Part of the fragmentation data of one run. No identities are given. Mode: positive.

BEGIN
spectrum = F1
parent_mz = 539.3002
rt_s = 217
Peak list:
107.0942 9
126.0230 46
144.1017 10
145.0499 19
146.0548 10
162.1157 7
173.1007 6
175.1126 6
175.1537 7
189.1654 10
197.0624 9
197.0831 17
204.1249 26
205.1302 7
207.1711 11
229.1788 27
236.0999 6
336.1354 11
336.1848 19
361.1887 6
361.2097 7
362.1514 6
384.1526 6
413.2994 19
414.2845 80
415.2881 26
537.0372 6
539.3016 100
END

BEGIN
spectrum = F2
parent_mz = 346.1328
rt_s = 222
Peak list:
95.0511 7
107.0870 3
109.0661 4
121.0689 3
126.0234 12
131.0862 3
135.0807 41
136.0841 4
137.0601 35
138.0633 4
145.1037 3
149.0962 8
159.0841 4
161.0610 7
163.1114 3
163.1453 4
175.1136 5
177.0904 24
177.1289 24
178.0928 6
179.1077 100
180.1101 13
191.1432 17
193.1245 3
219.1372 5
221.1183 52
222.1226 8
262.0708 3
END

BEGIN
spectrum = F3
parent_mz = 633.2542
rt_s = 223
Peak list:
126.0259 2
210.0914 2
227.0865 4
227.1143 3
238.0807 2
241.0977 10
255.1122 100
256.1181 18
257.1294 6
283.1086 26
284.1018 4
301.1173 70
302.1230 12
303.1349 3
END

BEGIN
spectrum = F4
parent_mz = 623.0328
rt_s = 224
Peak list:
125.9927 4
274.9348 4
289.9414 7
290.9292 4
291.9387 6
329.9571 3
331.9529 12
333.9524 7
351.9586 8
353.9592 4
373.9642 5
393.9707 20
395.9696 4
413.9792 14
414.9707 4
415.9720 12
449.2543 4
455.9868 19
456.9935 4
457.9796 8
475.9950 22
477.9880 38
478.9865 5
540.0068 97
541.0078 10
558.0164 32
559.0131 4
623.0312 100
END

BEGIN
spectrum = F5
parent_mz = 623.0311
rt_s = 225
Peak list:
269.9352 6
274.9327 4
287.9464 4
289.9458 6
291.9402 3
311.9449 4
329.9610 4
331.9570 14
333.9487 4
351.9615 10
353.9561 7
391.9753 4
393.9712 19
395.9675 4
411.9801 3
413.9755 12
415.9709 17
455.9854 21
457.9801 8
475.9931 21
477.9894 31
478.9935 4
539.8961 5
540.0054 100
541.0079 11
558.0143 31
559.0265 5
623.0306 87
END

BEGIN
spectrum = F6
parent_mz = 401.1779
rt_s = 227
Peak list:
105.0714 4
126.0217 7
151.1083 4
177.1289 9
178.0862 5
181.0983 4
199.0201 11
199.1017 4
217.1229 6
218.1137 4
225.1472 100
226.1496 13
229.0840 4
233.1160 7
235.1322 4
236.1371 6
241.1270 5
259.0947 4
261.1541 3
262.1177 3
277.1338 5
329.1367 3
342.1359 4
363.0581 5
381.0803 9
382.0854 10
399.0695 4
401.1812 7
END

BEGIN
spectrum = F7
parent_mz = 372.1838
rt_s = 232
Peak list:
109.0589 7
109.1042 7
119.0873 7
121.1060 8
126.0223 15
131.0882 10
135.0823 15
143.0876 8
145.1011 24
147.0828 7
149.0954 40
159.1201 14
163.1130 15
179.1092 14
187.1522 17
189.1401 7
191.1049 15
194.0465 8
197.1107 12
201.1678 11
203.1419 34
204.1482 10
205.1179 17
205.1604 100
206.1635 13
219.1833 10
247.1649 32
249.1100 11
END

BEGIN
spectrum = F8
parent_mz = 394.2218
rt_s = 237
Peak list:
105.0704 36
107.0516 32
107.0909 17
117.0727 36
119.0843 20
121.0706 16
131.0530 16
131.0881 38
133.0651 23
144.1013 47
145.0659 27
145.1031 100
146.1060 14
155.0864 20
157.0568 15
159.0743 15
159.1200 70
169.1092 19
173.0963 42
187.1121 87
205.1241 22
215.1095 20
223.0997 25
233.1149 21
255.1203 33
289.1452 16
335.1311 21
394.2209 50
END

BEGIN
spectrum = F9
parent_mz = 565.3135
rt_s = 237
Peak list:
126.0239 38
144.1057 31
145.0523 30
148.0068 57
159.1196 16
201.1637 15
251.1826 18
261.1863 18
269.1945 13
362.2029 15
368.1762 12
386.2901 19
387.2085 22
387.2898 21
388.3019 32
390.1337 12
395.2841 20
413.3038 37
414.3094 20
415.2996 16
415.3226 20
431.3048 28
439.3128 14
440.2981 90
441.3100 20
449.3223 18
563.3145 14
565.3163 100
END

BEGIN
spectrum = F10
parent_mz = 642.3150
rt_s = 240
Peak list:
107.0897 6
109.0971 5
121.1027 6
126.0231 100
127.0281 6
135.1155 11
147.1178 8
159.1159 6
161.1316 5
174.1380 5
187.1513 10
198.0945 12
209.1546 5
269.2293 7
287.2350 11
288.2386 7
305.2477 21
306.2548 5
323.1076 7
323.2468 6
400.2594 5
412.2505 11
413.2405 5
419.1771 5
430.2617 7
448.2722 36
449.2773 6
603.2341 5
END

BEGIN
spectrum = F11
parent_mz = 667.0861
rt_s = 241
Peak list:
148.0068 21
149.0152 4
150.0073 5
177.0939 4
198.0920 7
199.0997 4
345.1955 3
374.1642 3
379.1344 3
434.2201 3
455.9897 4
470.2071 4
470.2543 15
471.2673 5
472.2601 6
488.2669 10
490.2161 6
490.3508 4
491.2200 4
492.2337 3
495.2811 5
539.2875 3
540.0125 5
558.0272 4
621.9087 8
622.0323 100
623.0449 11
665.3381 4
END

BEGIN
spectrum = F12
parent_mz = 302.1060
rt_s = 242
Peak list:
107.0908 6
115.0557 10
121.0648 9
126.0231 9
131.0878 6
134.0733 7
135.0812 96
136.0845 9
139.1082 6
143.0893 5
144.1019 9
149.0580 7
149.0970 100
150.0984 5
151.1201 7
177.0926 99
178.0891 10
199.1213 6
212.1012 8
227.0845 10
227.1222 18
240.0837 13
241.0990 9
241.1440 10
242.1396 7
255.1132 21
256.1034 5
300.2197 5
END

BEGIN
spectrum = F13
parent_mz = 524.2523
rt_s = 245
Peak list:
107.0872 12
108.0135 15
126.0223 100
127.0262 7
128.0154 10
139.1100 9
141.0198 12
149.1377 15
173.0972 8
191.1796 8
205.1963 20
209.1682 9
215.1759 8
223.2089 12
224.2021 10
251.0821 8
299.1292 8
311.2227 8
313.1438 12
326.1203 8
334.2043 8
344.1525 9
348.2204 48
349.2044 13
350.2046 8
398.2901 44
399.2530 7
399.2918 12
END

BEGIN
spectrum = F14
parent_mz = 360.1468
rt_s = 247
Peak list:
95.0517 3
108.0606 3
121.0633 3
123.0456 11
124.0533 3
126.0239 22
135.0825 4
137.0601 7
140.0712 6
147.0860 2
151.0734 8
165.1297 39
166.1284 4
175.0862 2
175.1133 6
175.1417 3
176.1185 2
191.1403 2
193.1239 100
194.0536 5
194.1279 8
201.1624 2
204.0343 3
207.1344 11
233.1554 4
235.0590 2
235.1330 20
236.1361 6
END

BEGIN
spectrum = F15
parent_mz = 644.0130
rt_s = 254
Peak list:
126.0261 45
133.0917 10
135.1081 10
147.9723 14
148.0054 34
159.1217 24
171.1238 11
177.1295 10
195.1176 10
244.2067 11
313.0705 13
341.2081 14
368.3414 12
446.3896 17
448.2273 20
450.1872 10
465.2357 11
466.2169 38
466.2919 17
467.2266 12
468.2246 13
518.3147 17
519.1942 11
519.2977 100
520.3029 22
554.2297 27
555.2451 13
640.4271 14
END

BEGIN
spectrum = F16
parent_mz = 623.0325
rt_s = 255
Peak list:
125.9915 4
269.9380 4
287.9490 4
289.9445 7
290.9281 5
291.9384 4
329.9594 4
331.9549 11
351.9608 7
352.9476 4
353.9589 4
393.9710 24
395.9672 5
411.2892 7
413.9772 14
415.9736 13
455.9892 19
457.9840 7
475.9935 23
477.9901 41
478.9827 5
540.0064 100
541.0107 13
558.0157 37
559.0172 4
623.0312 98
END

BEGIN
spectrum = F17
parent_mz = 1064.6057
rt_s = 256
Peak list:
337.2523 15
415.3167 10
416.3286 2
433.3295 7
434.3354 3
462.2665 100
463.1781 3
463.2702 29
464.2705 8
465.2760 3
480.2783 60
481.2782 17
482.2770 5
498.2903 38
499.2933 12
500.2863 3
516.2980 21
517.3033 5
518.3074 2
984.6379 5
985.6382 4
END

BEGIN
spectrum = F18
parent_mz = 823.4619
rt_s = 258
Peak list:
159.1032 3
253.1960 3
379.2983 3
397.3107 10
398.3124 3
415.3192 92
416.3222 27
417.3252 5
433.3294 100
434.3333 30
435.3377 5
451.3404 16
452.3441 5
469.3515 14
470.3560 3
495.2763 12
496.2807 4
513.2866 20
514.2905 6
531.2958 9
532.2986 3
549.3077 9
550.3099 2
END

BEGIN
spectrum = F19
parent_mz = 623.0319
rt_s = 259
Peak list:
125.9931 4
269.9369 4
287.9470 5
289.9428 6
290.9272 4
291.9394 5
311.9499 4
329.9583 5
331.9539 12
333.9523 4
351.9612 9
353.9555 5
373.9606 5
391.9750 4
393.9709 24
395.9654 4
413.9767 14
415.9721 13
455.9867 20
457.9823 6
475.9938 22
477.9893 39
478.9857 6
540.0054 100
541.0095 12
558.0182 35
559.0246 6
623.0314 99
END

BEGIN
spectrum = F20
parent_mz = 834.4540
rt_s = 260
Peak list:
397.3083 9
398.3153 4
415.3198 92
416.3230 28
417.3235 7
433.2147 4
433.3294 100
434.3345 34
435.3356 6
451.3387 18
452.3468 4
469.3506 17
470.3551 6
473.3218 53
474.3289 16
486.3766 4
491.3335 85
492.3388 24
493.3374 4
495.2765 11
513.2849 18
514.2934 5
531.2974 6
549.3109 8
550.3184 4
571.2910 35
572.2940 13
573.3036 4
END

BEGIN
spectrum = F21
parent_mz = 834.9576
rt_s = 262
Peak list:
397.3050 10
398.3106 3
415.3198 95
416.3229 30
417.3214 5
433.3294 100
434.3343 34
435.3367 6
451.3404 17
452.3489 5
469.3508 20
470.3527 4
473.3234 66
474.3240 22
486.3821 3
491.3332 90
492.3362 24
493.3430 5
495.2740 9
513.2855 18
514.2808 4
531.2978 7
549.3075 6
553.2703 4
566.3270 4
571.2922 38
572.2963 12
573.2968 5
END

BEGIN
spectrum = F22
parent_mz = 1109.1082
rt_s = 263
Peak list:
415.3199 54
416.3221 21
433.3304 100
434.3350 27
451.3411 47
452.3426 15
469.3521 57
470.3568 20
473.3200 34
491.3336 38
495.2723 26
513.2891 34
531.3013 19
549.3115 30
566.3357 25
571.2923 54
572.2932 17
937.7039 51
938.7042 31
939.7020 14
959.6842 12
1017.6618 67
1018.6663 39
1019.6641 25
1039.6376 67
1040.6450 44
1041.6439 17
1097.6221 12
END

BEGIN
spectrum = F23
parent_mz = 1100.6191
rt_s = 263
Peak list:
159.1022 3
379.2978 3
397.3094 10
398.3133 3
415.3194 88
416.3233 28
417.3271 5
433.3301 100
434.3338 32
435.3374 6
451.3407 28
452.3440 9
469.3513 30
470.3538 10
495.2777 9
496.2823 3
513.2869 18
514.2917 6
531.2994 7
549.3081 8
919.6912 5
920.6920 3
937.6989 19
938.7032 13
939.7016 5
1017.6586 10
1018.6583 7
1019.6598 3
END

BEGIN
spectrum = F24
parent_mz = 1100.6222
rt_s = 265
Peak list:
159.1026 3
379.2973 4
397.3083 11
398.3127 4
415.3195 91
416.3233 32
417.3269 5
433.3305 100
434.3336 35
435.3372 6
451.3403 29
452.3428 10
469.3507 30
470.3555 10
495.2773 9
496.2787 3
513.2878 18
514.2894 6
531.2984 9
532.2980 3
549.3094 8
919.6877 5
920.6903 3
937.7002 19
938.7066 12
939.7083 4
1017.6571 10
1018.6570 7
END

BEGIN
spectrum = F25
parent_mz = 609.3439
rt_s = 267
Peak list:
111.0795 4
141.0134 4
159.1064 7
215.1799 5
225.1656 4
227.1812 6
253.1943 22
254.1956 5
255.2083 6
267.2047 6
281.2307 9
282.2350 4
287.1991 4
361.2791 9
379.2974 9
397.3090 36
398.3109 9
415.3220 77
416.3185 23
417.2663 6
417.3294 9
433.2740 4
433.3250 30
434.3353 12
435.1586 4
435.2698 100
436.2760 18
437.2784 4
END

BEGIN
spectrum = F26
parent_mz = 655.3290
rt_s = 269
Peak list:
479.1522 2
479.2965 100
480.3018 26
481.2931 3
655.3268 17
END

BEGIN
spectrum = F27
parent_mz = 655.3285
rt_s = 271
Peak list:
303.2255 2
461.2888 4
476.3375 5
477.3085 2
479.1343 2
479.2963 100
480.3006 33
481.2990 7
521.3054 3
652.3441 2
652.3845 2
655.3304 16
END

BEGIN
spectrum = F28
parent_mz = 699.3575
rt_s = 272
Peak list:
104.1059 4
126.0224 4
133.0795 4
141.0167 6
144.1014 3
185.1251 3
199.1040 3
211.1501 3
225.2230 3
247.1566 3
275.2705 3
297.0025 3
301.1162 3
311.2629 3
351.2910 4
421.2383 4
486.2415 3
491.3493 3
505.2924 3
505.3284 3
506.2707 3
521.2665 4
521.3981 3
523.3245 100
524.1717 3
524.3271 42
525.3354 5
699.3621 27
END

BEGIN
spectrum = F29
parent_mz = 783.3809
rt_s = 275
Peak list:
104.1074 6
109.0684 5
127.1167 9
141.0175 17
184.0780 9
189.1619 6
215.1534 5
227.1478 8
297.2247 5
309.2209 10
310.2265 8
325.2430 5
377.2206 7
377.2758 12
395.2940 81
396.2982 15
397.3118 11
413.2730 11
413.3074 16
414.2980 12
415.2351 6
429.3155 12
431.3151 100
432.3147 28
605.2493 5
606.3595 6
609.4207 5
611.3619 10
END

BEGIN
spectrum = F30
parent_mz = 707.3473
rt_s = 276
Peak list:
355.2809 100
356.2822 21
357.2834 2
531.3130 46
532.3176 13
533.3181 3
707.3475 10
END

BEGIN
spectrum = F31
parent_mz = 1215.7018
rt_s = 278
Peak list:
333.3029 2
377.2842 4
379.3007 6
395.2935 30
396.2942 13
397.3059 12
398.3089 3
399.3307 2
413.3044 27
414.3092 9
415.3203 10
416.3166 2
431.3143 100
432.3166 28
433.3265 17
434.3315 5
607.3098 4
607.3453 5
629.3229 5
END

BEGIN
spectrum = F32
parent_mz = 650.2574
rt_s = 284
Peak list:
131.0886 4
135.1168 5
148.0057 100
149.1348 4
149.9985 3
214.0124 4
295.2332 4
315.0832 4
330.2084 4
348.2252 5
349.2157 13
439.2617 4
444.2091 4
456.2764 4
471.3087 7
472.2824 6
473.2917 29
474.2265 22
474.2825 8
475.2278 16
475.3114 7
475.3372 8
476.2399 13
476.3288 4
477.2823 14
527.3105 6
538.2574 4
622.0299 4
END

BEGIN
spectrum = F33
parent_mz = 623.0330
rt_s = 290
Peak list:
148.0057 30
287.9453 5
289.9446 6
291.9388 6
311.9487 5
329.9610 5
331.9545 14
333.9447 5
351.9623 8
353.9535 5
373.9702 6
393.9713 25
395.9669 6
413.9778 16
415.9737 18
444.2726 18
445.2790 4
448.4142 5
455.9866 26
457.9797 8
475.9926 22
477.9910 38
478.9890 6
540.0059 100
541.0058 15
558.0171 34
559.0165 5
623.0310 97
END

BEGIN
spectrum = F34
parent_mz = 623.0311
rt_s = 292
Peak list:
148.0050 26
274.9320 5
289.9435 9
290.9297 5
291.9394 5
329.9565 4
331.9529 12
333.9502 6
351.9607 9
353.9533 6
373.9635 6
393.9738 27
395.9666 7
413.9770 15
415.9712 17
444.2686 9
445.2769 7
455.9839 20
457.9855 8
475.9929 25
477.9872 39
478.9927 6
540.0072 100
541.0074 13
558.0168 35
559.0248 5
602.0181 4
623.0328 87
END

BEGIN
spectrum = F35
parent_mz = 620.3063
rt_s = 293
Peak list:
148.0052 28
245.9392 4
269.9367 4
287.9494 5
289.9463 7
291.9386 5
311.9511 4
331.9589 9
349.9619 4
351.9600 12
352.9469 5
373.9595 4
393.9703 22
395.9613 7
413.9749 17
415.9688 15
442.2567 6
443.2633 4
444.2733 12
445.2745 8
455.9889 17
457.9831 8
475.9921 21
477.9883 38
540.0028 100
541.0091 7
558.0139 34
559.0154 4
END

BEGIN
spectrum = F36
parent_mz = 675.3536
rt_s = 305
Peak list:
109.1027 3
126.0207 9
137.1367 4
145.1051 6
147.9979 3
159.1178 4
162.9962 6
181.0128 4
184.0723 4
199.0238 37
217.0296 4
323.2112 6
323.2929 100
324.2948 24
325.2978 6
363.3217 4
365.2823 3
365.3163 9
366.3233 4
373.2057 3
383.3277 9
481.2988 4
496.3832 3
497.2391 3
499.3182 39
500.3250 12
501.3410 6
675.3452 8
END

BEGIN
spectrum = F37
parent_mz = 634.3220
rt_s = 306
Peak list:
97.1020 4
126.0221 6
131.0267 4
148.0056 100
149.0020 6
149.9986 10
199.0205 19
217.0377 16
283.2986 4
363.3054 4
437.3057 12
438.2796 7
439.3129 5
440.2887 5
441.3224 5
455.3127 16
456.2741 21
457.3246 44
458.2917 23
459.2920 12
459.3401 14
460.3165 7
474.3036 6
481.3191 5
509.2792 4
509.3282 5
632.3190 4
634.3198 4
END

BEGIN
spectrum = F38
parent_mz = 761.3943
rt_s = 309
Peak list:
184.0747 8
291.0651 11
409.1804 3
409.3278 100
410.3298 22
411.3367 4
585.3602 57
586.2693 2
586.3575 24
587.3669 4
761.3939 17
END

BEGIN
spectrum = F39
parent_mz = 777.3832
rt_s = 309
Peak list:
165.0960 3
199.0243 7
217.0313 2
368.3360 3
425.3217 100
426.3232 27
427.3302 6
601.3575 36
602.2872 2
602.3621 15
603.3678 5
777.3922 11
END

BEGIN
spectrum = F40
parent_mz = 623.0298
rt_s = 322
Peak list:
125.9939 5
269.9397 5
287.9455 4
289.9468 11
290.9284 5
291.9362 4
309.9537 5
329.9603 5
331.9507 14
333.9440 4
349.9625 5
351.9552 10
353.9560 5
379.3012 13
393.9727 30
395.9579 5
413.9804 13
415.9739 15
455.9867 19
457.9850 6
475.9926 29
477.9883 41
478.9907 4
540.0044 100
541.0085 11
558.0150 32
559.0195 4
623.0319 86
END

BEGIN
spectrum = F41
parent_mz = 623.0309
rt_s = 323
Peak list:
125.9928 6
289.9432 8
291.9394 6
311.9449 6
329.9601 5
331.9539 13
333.9513 5
351.9602 12
352.9494 4
353.9612 5
373.9661 5
379.2944 5
391.9639 6
393.9710 25
395.9713 5
413.9749 14
415.9764 12
444.3521 7
455.9810 17
457.9838 7
475.9920 22
477.9911 41
478.9911 5
540.0060 100
541.0035 12
558.0209 32
559.0195 6
623.0328 100
END

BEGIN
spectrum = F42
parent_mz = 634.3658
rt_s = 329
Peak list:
97.0300 7
105.0738 8
124.0764 5
143.0850 5
145.0981 5
183.1252 6
184.0971 5
189.1304 5
193.0999 6
199.0176 11
217.0368 8
263.1282 6
267.1829 5
285.2194 6
425.3487 5
437.2944 6
441.3339 5
455.2510 6
455.3042 12
456.3125 11
457.3271 100
458.3360 33
459.3428 20
460.3604 5
475.3409 7
509.3320 5
631.3494 6
632.3797 7
END

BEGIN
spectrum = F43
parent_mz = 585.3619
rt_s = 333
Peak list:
109.1052 11
141.0184 13
142.0244 5
147.1196 13
161.1298 9
163.1212 6
177.1662 7
183.1145 7
199.0230 14
201.1648 26
215.1809 8
216.1732 10
217.2015 6
243.2113 10
261.1786 8
275.1982 7
289.2213 9
297.2246 6
321.2406 8
339.2261 6
339.2705 8
371.2486 8
371.2930 62
372.3045 18
409.3277 100
410.3275 34
411.3190 6
585.3689 6
END

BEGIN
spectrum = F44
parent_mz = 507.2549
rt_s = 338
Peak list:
109.0976 7
119.0897 5
123.1218 7
126.0151 6
142.1155 5
143.0566 4
161.1350 5
173.1368 7
195.1199 5
199.0144 7
199.1650 4
209.0812 5
217.0390 7
236.1470 7
264.2580 5
291.2060 11
331.1496 5
331.2244 100
332.2351 13
333.2286 15
505.2611 8
505.3048 25
END

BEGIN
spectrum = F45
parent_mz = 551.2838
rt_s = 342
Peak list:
112.0826 3
199.0210 3
201.1637 4
213.1663 4
225.1641 3
227.1790 5
242.1917 3
253.1934 6
254.1873 4
255.2134 3
281.2283 6
311.2645 3
373.2452 4
375.1458 4
375.2487 100
376.2527 23
377.2296 3
377.2624 6
379.2978 3
397.3010 11
398.2953 3
415.3220 12
416.3182 5
433.3191 3
437.3497 6
438.3314 3
455.3488 15
551.2820 17
END

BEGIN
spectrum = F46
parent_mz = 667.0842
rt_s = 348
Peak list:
123.0413 4
126.0195 11
150.1002 5
186.0762 5
197.0845 5
209.9837 4
217.0278 6
311.8553 4
329.0055 5
372.1461 4
398.2090 4
404.2510 4
413.9861 5
457.9342 4
457.9681 4
488.3483 4
520.2339 4
540.0140 8
540.2482 4
622.0270 100
623.0358 21
623.9995 4
633.2919 4
END

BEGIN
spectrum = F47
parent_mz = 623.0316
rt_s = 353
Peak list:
267.9416 4
269.9379 6
287.9496 6
289.9449 8
290.9306 5
329.9600 6
331.9536 11
333.9481 6
349.9610 5
351.9590 10
352.9431 5
353.9572 6
373.9619 5
391.9734 4
393.9691 23
413.9783 18
414.9686 4
415.9764 17
455.9876 26
457.9820 5
475.9939 23
477.9892 44
478.9844 9
493.9909 4
540.0054 100
541.0096 15
558.0168 35
623.0299 86
END

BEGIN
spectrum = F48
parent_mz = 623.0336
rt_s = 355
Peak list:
204.9734 4
248.9774 4
269.9375 5
287.9508 9
289.9363 6
290.9259 5
292.9253 5
329.9591 5
331.9519 9
333.9513 6
351.9570 8
353.9530 6
373.9671 4
393.9702 25
411.9842 3
413.9737 19
415.9677 12
416.9668 5
455.9895 16
457.9836 7
475.9916 23
477.9812 28
478.9909 9
540.0054 100
541.0103 13
542.0052 4
558.0191 32
623.0339 81
END

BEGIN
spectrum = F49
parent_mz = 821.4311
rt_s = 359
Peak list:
165.0920 10
166.0932 3
184.0759 12
199.0209 14
217.0306 3
469.2679 6
469.3657 100
470.3679 37
471.3644 4
496.2038 2
645.4026 60
646.4042 31
647.3685 3
647.3994 2
END

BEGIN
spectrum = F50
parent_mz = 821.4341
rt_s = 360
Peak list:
135.0021 11
141.0211 5
161.1393 4
168.0556 5
181.0065 5
184.0290 5
184.0499 8
184.0763 25
186.0802 5
199.0237 6
217.0390 6
221.0064 5
358.2974 5
359.0243 4
415.2092 5
455.2896 5
465.3744 8
469.2302 8
469.3663 100
470.3677 36
471.2958 6
553.2437 4
623.3507 5
645.3517 29
645.3846 35
646.3362 10
646.4061 24
821.4432 9
END

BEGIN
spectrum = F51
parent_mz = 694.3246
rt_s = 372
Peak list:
109.1078 6
110.0100 5
133.1056 7
134.1070 7
160.0444 4
184.0163 4
184.0740 14
210.0480 25
216.9968 5
226.9541 5
254.0808 7
300.0922 5
395.0478 4
399.1363 5
435.2140 4
507.2944 4
591.3157 6
622.8591 4
639.3462 5
691.4195 7
694.3215 100
END

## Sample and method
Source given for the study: animalia
Acquired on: maXis
Preparation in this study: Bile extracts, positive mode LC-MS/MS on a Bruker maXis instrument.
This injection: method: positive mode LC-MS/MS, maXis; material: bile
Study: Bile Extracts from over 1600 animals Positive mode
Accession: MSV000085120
